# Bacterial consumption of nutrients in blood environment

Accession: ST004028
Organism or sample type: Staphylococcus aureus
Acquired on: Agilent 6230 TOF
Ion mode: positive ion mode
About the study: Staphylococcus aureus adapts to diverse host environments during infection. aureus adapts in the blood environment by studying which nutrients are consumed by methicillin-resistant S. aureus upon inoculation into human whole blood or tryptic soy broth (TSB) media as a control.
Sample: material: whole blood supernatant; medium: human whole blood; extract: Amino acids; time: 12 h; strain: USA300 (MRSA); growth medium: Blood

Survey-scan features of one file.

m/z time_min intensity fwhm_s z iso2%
584.471 0.97 1.5e4 4 - -
359.316 0.97 1.5e4 8 - -
415.283 0.99 3.8e4 4 - -
545.397 0.99 3.5e4 9 - -
571.470 0.99 2.9e4 7 1 -
601.477 0.99 2.8e4 14 - -
113.132 0.99 2.8e4 11 - -
474.343 0.99 2.0e4 5 - -
556.445 0.99 2.0e4 5 - -
526.426 0.99 1.9e4 10 - -
510.401 0.99 1.9e4 7 - -
164.091 0.99 1.8e4 6 - -
389.277 0.99 1.5e4 5 - -
504.408 0.99 1.5e4 5 - -
341.300 1.01 3.5e4 4 - -
354.172 1.01 3.0e4 4 - -
485.358 1.01 2.9e4 6 - -
504.340 1.01 2.8e4 7 - -
311.109 1.01 2.8e4 8 - -
644.453 1.01 2.4e4 6 1 -
292.078 1.01 2.2e4 7 - -
476.332 1.01 1.9e4 7 - -
306.254 1.01 1.7e4 8 - -
295.231 1.02 3.9e4 5 - -
543.410 1.02 3.4e4 10 1 -
558.455 1.02 3.2e4 8 - -
605.452 1.02 2.3e4 16 1 107
629.445 1.02 2.2e4 9 - -
695.352 1.02 2.2e4 7 - -
555.396 1.02 2.1e4 4 - -
560.441 1.02 2.1e4 5 - -
638.323 1.02 1.7e4 6 - -
321.232 1.02 1.7e4 6 - -
293.213 1.02 1.6e4 4 - -
403.262 1.02 1.2e4 5 - -
500.384 1.02 1.2e4 6 - -
579.409 1.04 3.9e4 10 - -
481.360 1.04 3.8e4 8 - -
515.389 1.04 3.8e4 6 - -
438.350 1.04 3.3e4 6 - -
